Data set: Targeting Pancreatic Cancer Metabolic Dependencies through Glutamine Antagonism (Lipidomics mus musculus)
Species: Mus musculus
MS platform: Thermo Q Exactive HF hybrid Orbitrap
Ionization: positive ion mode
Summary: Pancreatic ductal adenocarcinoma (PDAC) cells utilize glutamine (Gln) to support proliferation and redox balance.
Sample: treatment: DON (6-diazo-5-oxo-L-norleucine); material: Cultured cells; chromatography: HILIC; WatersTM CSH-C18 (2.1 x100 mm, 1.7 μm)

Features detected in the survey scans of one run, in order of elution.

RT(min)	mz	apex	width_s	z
18.08	577.518	5.3e4	6	-
18.08	964.717	4.4e4	8	1
18.08	895.713	3.9e4	8	1
18.08	546.399	2.3e4	94	-
18.08	389.292	2.1e4	231	-
18.08	421.322	2.0e4	217	-
18.08	374.326	2.0e4	104	-
18.08	815.584	1.8e4	83	-
18.08	610.968	1.7e4	29	-
18.08	528.473	1.6e4	155	-
18.08	393.290	1.5e4	45	-
18.08	468.389	1.5e4	16	-
18.11	905.755	1.5e5	8	1
18.11	970.878	1.1e5	8	1
18.11	664.602	5.6e4	6	-
18.11	966.880	3.9e4	10	-
18.13	830.759	1.6e5	13	1
18.13	937.855	1.4e5	7	1
18.13	910.842	1.4e5	6	-
18.13	871.786	9.6e4	15	1
18.13	632.528	9.0e4	110	-
18.13	952.869	8.3e4	6	-
18.13	936.857	7.4e4	7	-
18.13	976.830	7.1e4	6	1
18.13	887.745	6.6e4	10	1
18.13	818.759	5.5e4	14	-
18.13	926.852	4.4e4	8	-
18.13	861.729	4.4e4	7	-
18.13	977.883	4.1e4	6	-
18.13	940.867	3.8e4	5	-
18.13	515.424	3.1e4	102	-
18.13	1017.857	3.1e4	9	-
18.13	979.887	2.6e4	6	-
18.13	529.392	1.7e4	56	-
18.13	917.760	1.6e4	9	-
18.13	361.342	1.5e4	52	-
18.15	967.842	1.1e5	13	1
18.15	950.813	1.1e5	5	-
18.15	894.789	8.3e4	5	-
18.15	879.800	6.6e4	6	1
18.15	868.774	3.3e4	14	-
18.15	835.715	2.2e4	13	1
18.15	491.340	1.8e4	65	-
18.19	695.573	1.1e5	6	-
18.19	855.653	1.8e4	68	-
18.21	810.754	1.6e5	9	1
18.21	850.821	1.5e5	6	1
18.21	864.837	1.4e5	6	1
18.21	785.698	1.2e5	6	1
18.21	878.798	1.0e5	8	-
18.21	867.740	8.1e4	6	1
18.21	893.754	7.2e4	8	1
18.21	789.732	6.6e4	8	1
18.21	763.717	5.4e4	5	1
18.21	841.725	4.9e4	6	1
18.21	533.492	3.7e4	10	-
18.21	982.700	2.2e4	68	-
18.21	372.183	2.0e4	247	-
18.21	1010.910	1.5e4	5	-
18.23	876.836	2.1e5	8	1
18.23	754.728	1.9e5	5	1
18.23	811.714	1.7e5	8	1
18.23	890.852	1.6e5	8	1
18.23	561.523	1.5e5	8	1
18.23	795.754	1.2e5	5	1
18.23	509.492	1.2e5	6	1
18.23	507.477	8.0e4	6	1
18.23	481.461	5.5e4	5	-
18.23	844.775	3.8e4	11	-
18.23	619.515	3.7e4	104	-
18.23	931.771	3.5e4	12	1
18.23	993.857	3.5e4	10	1
18.23	521.456	3.1e4	5	-
18.23	547.471	2.4e4	9	-
18.23	897.699	2.0e4	8	-
18.23	952.713	1.5e4	8	-
18.26	952.831	1.1e5	9	1
18.26	902.852	1.1e5	8	1
18.26	837.730	1.1e5	9	1
18.26	914.816	8.9e4	8	-
18.26	916.868	8.9e4	13	1
18.26	896.806	7.8e4	6	-
18.26	955.846	4.0e4	20	1
18.26	815.748	3.0e4	8	1
18.26	587.539	1.9e4	9	-
18.28	939.776	6.4e4	5	1
18.28	870.790	5.9e4	10	-
18.28	863.746	4.4e4	15	-
18.28	928.867	3.6e4	15	1
18.28	393.839	2.2e4	9	-
18.28	1024.748	1.9e4	52	1
18.28	983.702	1.6e4	26	-
18.30	913.760	1.2e5	5	1
18.30	978.884	6.6e4	4	-
18.30	992.899	5.9e4	7	-
18.30	887.745	5.3e4	5	-
18.30	529.439	2.3e4	100	-
18.30	940.831	2.2e4	8	-
18.32	850.698	6.8e4	68	-
18.32	399.250	1.4e4	11	-
18.35	577.518	1.1e5	6	-
18.35	966.732	8.8e4	6	1
18.35	603.534	7.7e4	6	-
18.35	992.749	7.2e4	6	1
18.35	376.209	6.0e4	136	-
18.35	923.745	4.6e4	6	-
18.35	455.311	3.7e4	15	-
18.35	449.329	3.1e4	85	-
18.35	504.425	2.9e4	85	-
18.35	799.510	2.3e4	137	-
18.35	602.979	2.2e4	27	-
18.35	405.347	2.1e4	57	-
18.35	759.486	1.8e4	99	-
18.35	462.361	1.7e4	14	-
18.37	936.836	2.2e5	7	1
18.37	794.759	2.1e5	6	1
18.37	969.858	1.9e5	7	1
18.37	645.557	1.6e5	4	-
18.37	977.862	1.2e5	7	1
18.37	478.388	1.1e5	132	-
18.37	618.512	8.7e4	116	-
18.37	908.862	6.4e4	4	1
18.37	633.531	4.2e4	80	-
18.37	754.280	4.1e4	59	-
18.37	998.909	3.6e4	6	1
18.37	825.730	3.2e4	7	-
18.37	549.523	3.0e4	8	-
18.37	521.492	2.9e4	4	-
18.37	1012.925	2.4e4	6	1
18.37	852.700	2.1e4	27	-
18.37	372.100	1.9e4	16	-
18.37	801.552	1.7e4	116	-
18.37	780.568	1.4e4	14	-
18.40	899.817	1.9e5	16	1
18.40	846.790	1.6e5	8	-
18.40	671.573	1.5e5	6	1
18.40	915.776	1.2e5	8	1
18.40	980.900	8.5e4	6	1
18.40	994.912	7.6e4	8	-
18.40	707.644	7.4e4	5	-
18.40	933.787	4.7e4	8	1
18.40	938.873	4.4e4	4	1
18.40	942.883	3.7e4	14	-
18.40	408.310	2.1e4	100	-
18.42	929.812	1.4e5	5	-
18.42	889.761	8.9e4	8	1
18.42	954.883	6.3e4	5	1
18.42	968.898	5.7e4	7	1
18.42	966.886	5.6e4	10	1
18.42	907.831	4.9e4	5	-
18.42	922.820	3.3e4	8	-
18.42	864.749	2.6e4	15	-
18.42	963.851	1.8e4	13	-
18.44	692.633	5.8e4	5	-
18.46	957.858	6.8e4	7	1
18.48	916.831	2.0e5	7	-
18.48	864.800	1.7e5	9	-
18.48	838.784	8.1e4	8	1
18.48	906.829	4.8e4	8	-
18.48	895.771	4.0e4	7	1
18.48	933.847	3.2e4	5	-
18.48	581.343	1.6e4	175	-
18.48	869.755	1.6e4	7	-
18.50	561.523	2.1e5	7	1
18.50	930.883	1.7e5	7	1
18.50	944.899	1.6e5	7	1
18.50	817.763	1.4e5	7	1
18.50	791.748	1.3e5	7	1
18.50	549.487	7.4e4	8	1
18.50	892.745	5.7e4	60	-
18.50	843.778	5.6e4	7	1
18.50	890.852	5.3e4	6	-
18.50	898.821	5.2e4	9	-
18.50	924.722	4.6e4	7	1
18.50	428.248	4.5e4	283	-
18.50	898.706	3.4e4	8	-
18.50	855.719	2.6e4	6	-
18.50	491.413	1.9e4	53	-
18.50	418.310	1.8e4	133	-
18.50	492.263	1.6e4	38	-
18.53	823.785	2.2e5	5	1
18.53	865.761	2.1e5	8	1
18.53	509.492	1.8e5	5	-
18.53	537.524	1.3e5	7	1
18.53	872.806	5.9e4	12	-
18.53	490.337	5.7e4	113	-
18.53	866.853	5.6e4	4	-
18.53	575.502	5.5e4	7	1
18.53	462.342	5.0e4	95	1
18.53	458.420	3.9e4	95	-
18.53	924.836	3.7e4	7	-
18.53	587.539	2.9e4	7	-
18.53	942.847	2.8e4	8	-
18.53	950.737	2.6e4	7	-
18.53	962.853	2.4e4	9	-
18.53	829.300	2.2e4	69	-
18.53	897.700	2.0e4	28	-
18.53	978.837	2.0e4	8	-
18.53	965.867	1.9e4	22	-
18.53	1003.879	1.7e4	8	-
18.53	456.140	1.6e4	12	-
18.55	927.847	1.8e5	15	1
18.55	956.898	3.4e4	14	-
18.55	970.914	3.0e4	15	-
18.55	362.899	2.1e4	17	-
18.55	966.783	1.6e4	14	-
18.57	936.836	2.0e5	7	1
18.57	977.863	9.1e4	7	1
18.57	892.780	3.0e4	12	-
18.57	941.792	2.9e4	6	-
18.57	478.816	1.7e4	13	-
18.57	493.113	1.5e4	11	-
18.59	935.802	1.4e5	6	1
18.59	1000.926	5.7e4	6	1
18.59	1014.941	4.6e4	6	1
18.59	501.408	2.5e4	100	-
18.59	1020.780	1.9e4	5	-
18.59	760.862	1.8e4	5	-
18.61	953.863	1.3e5	9	1
18.61	974.909	1.3e5	6	1
18.61	988.925	1.0e5	6	1
18.61	956.863	9.0e4	9	1
18.61	997.890	3.7e4	8	-
18.61	994.764	3.5e4	5	-
18.61	420.857	2.0e4	34	-
18.61	997.933	1.6e4	8	-
18.61	521.439	1.5e4	36	-
18.64	874.821	1.4e5	11	-
18.64	883.771	1.1e5	5	1
18.64	893.827	1.1e5	6	1
18.64	381.297	6.4e4	174	-
18.64	948.894	6.3e4	5	1
18.64	853.761	6.0e4	8	1
18.64	549.523	5.5e4	6	-
18.64	962.909	5.2e4	5	1
18.64	917.792	4.6e4	9	1
18.64	827.745	3.6e4	6	-
18.64	575.539	2.3e4	5	-
18.64	962.828	2.3e4	36	-
18.64	879.777	2.1e4	6	1
18.64	355.263	1.6e4	14	-
18.66	979.877	6.4e4	11	1
18.66	891.777	5.6e4	13	-
18.66	796.774	4.5e4	6	1
18.66	943.807	2.3e4	8	-
18.66	936.893	2.1e4	8	-
18.66	523.508	2.0e4	5	-
18.66	1110.839	1.5e4	25	-
18.68	938.852	1.4e5	9	1
18.68	394.294	3.8e4	106	-
18.68	520.435	3.6e4	97	-
18.68	982.914	2.8e4	9	1
18.68	971.917	2.1e4	16	-
18.70	765.609	9.3e4	5	1
18.70	492.404	7.6e4	110	1
18.70	900.837	5.9e4	8	-
18.70	548.466	4.3e4	86	1
18.70	559.948	4.3e4	280	1
18.70	504.352	4.2e4	85	1
18.70	696.606	3.5e4	5	-
18.70	380.279	3.4e4	107	-
18.70	755.281	2.6e4	63	-
18.70	926.852	2.4e4	8	-
18.70	564.428	2.1e4	102	-
18.70	894.747	2.1e4	30	-
18.70	830.298	1.6e4	45	-
18.70	651.210	1.6e4	37	-
18.70	533.414	1.5e4	28	-
18.73	918.847	9.1e4	7	-
18.73	944.863	5.5e4	6	-
18.73	490.409	5.5e4	104	-
18.73	758.566	5.5e4	6	1
18.73	412.280	5.3e4	12	-
18.73	424.362	3.7e4	220	-
18.73	356.334	1.9e4	222	-
18.73	431.178	1.8e4	44	-
18.73	1025.750	1.7e4	29	-
18.73	634.452	1.5e4	25	-
18.73	533.442	1.5e4	31	-
18.75	893.792	2.0e5	7	1
18.75	958.914	1.6e5	6	1
18.75	972.930	1.3e5	6	1
18.75	355.148	7.8e4	172	1
18.75	892.831	6.2e4	10	-
18.75	415.211	5.9e4	194	1
18.75	534.451	4.7e4	106	1
18.75	871.811	4.6e4	6	-
18.75	540.316	4.2e4	126	-
18.75	694.649	3.8e4	6	-
18.75	506.420	3.8e4	119	1
18.75	479.392	3.6e4	120	-
18.75	474.267	2.8e4	52	-
18.75	828.299	2.7e4	62	-
18.75	389.373	2.7e4	109	-
18.75	378.248	2.6e4	296	-
18.75	1033.867	2.2e4	36	-
18.75	756.279	2.1e4	64	-
18.78	845.794	1.7e5	6	1
18.78	819.779	1.3e5	4	1
18.78	448.326	1.2e5	123	-
18.78	577.518	7.2e4	6	1
18.78	952.753	6.0e4	6	-
18.78	603.534	5.8e4	8	-
18.78	926.738	4.9e4	6	1
18.78	535.508	3.9e4	7	-
18.78	758.483	3.4e4	100	-
18.78	551.503	3.2e4	7	-
18.78	472.435	2.7e4	83	-
18.78	502.316	2.6e4	94	-
18.78	947.285	1.6e4	16	-
18.78	361.342	1.6e4	29	-
18.78	1224.925	1.5e4	40	-
18.78	1093.925	1.5e4	17	-
18.80	851.817	2.1e5	6	1
18.80	591.571	6.2e4	6	-
18.80	371.162	5.9e4	19	1
18.80	576.975	1.9e4	247	-
18.80	491.340	1.6e4	33	-
18.80	425.287	1.5e4	14	-
18.80	605.455	1.5e4	13	-
18.82	914.852	1.4e5	11	1
18.82	919.808	3.5e4	8	1
18.82	964.868	2.9e4	10	-
18.82	393.839	2.4e4	37	-
18.82	420.858	2.2e4	14	-
18.84	958.879	2.0e5	7	1
18.84	955.879	6.7e4	12	1
18.84	999.905	6.0e4	7	1
18.84	940.868	5.2e4	12	1
18.84	984.894	3.7e4	7	1
18.84	963.834	3.7e4	7	-
18.84	981.895	2.0e4	11	1
18.86	973.890	1.0e5	5	1
18.86	937.819	4.9e4	5	1
18.86	1032.865	2.6e4	53	-
18.86	1002.942	1.8e4	5	-
18.86	682.650	1.6e4	5	-
18.86	1016.958	1.4e4	5	-
18.88	876.837	1.9e5	8	-
18.88	947.874	8.1e4	5	1
18.88	960.825	6.0e4	63	-
18.88	902.853	5.1e4	8	-
18.88	918.870	5.0e4	12	-
18.88	357.146	4.3e4	19	-
18.88	911.803	3.3e4	5	-
18.88	881.794	3.1e4	8	1
18.88	399.289	2.2e4	84	-
18.88	577.555	1.9e4	8	-
18.88	355.263	1.6e4	17	-
18.88	382.300	1.5e4	47	-
18.91	880.832	1.5e5	7	1
18.91	850.822	1.4e5	8	-
18.91	921.859	4.7e4	5	-
18.91	440.126	3.7e4	134	-
18.91	855.777	2.0e4	7	1
18.91	966.883	1.9e4	9	1
18.91	478.816	1.6e4	17	-
18.93	824.806	3.0e4	7	1
18.93	965.780	2.8e4	40	1
18.93	362.899	2.3e4	16	-
18.93	1076.915	1.7e4	35	-
18.95	456.140	1.9e4	16	-
18.95	1092.922	1.6e4	41	-
18.97	353.266	5.2e4	22	-
18.97	961.828	4.3e4	62	-
18.97	408.136	3.2e4	21	-
18.97	385.178	3.1e4	19	-
18.97	946.879	1.7e4	8	-
18.97	505.835	1.7e4	16	-
18.99	916.869	2.1e5	7	1
18.99	895.808	1.1e5	7	1
18.99	957.895	8.0e4	7	1
18.99	921.824	4.1e4	5	1
18.99	1074.912	3.6e4	44	1
18.99	942.884	3.4e4	7	1
18.99	920.863	2.1e4	6	-
18.99	617.587	1.9e4	5	-
18.99	1225.928	1.6e4	25	1
19.01	369.351	1.4e5	8	1
19.01	555.889	1.1e5	5	-
19.01	597.936	1.0e5	5	-
19.01	591.571	9.4e4	5	1
19.01	696.665	8.4e4	8	1
19.01	869.793	7.3e4	5	1
19.01	838.822	5.0e4	5	1
19.01	563.539	4.5e4	7	-
19.01	565.555	4.1e4	10	-
19.01	701.621	3.5e4	7	1
19.01	873.827	2.8e4	5	-
19.01	359.315	1.9e4	37	-
19.04	974.948	8.6e4	8	1
19.04	960.932	8.4e4	8	1
19.04	948.932	8.2e4	7	1
19.04	934.916	7.9e4	7	1
19.04	986.947	1.9e4	7	1
19.06	478.866	7.4e4	5	-
19.06	1000.964	1.9e4	7	1
19.08	944.902	2.1e4	8	-
19.10	918.886	8.2e4	7	1
19.10	893.874	4.5e4	8	-
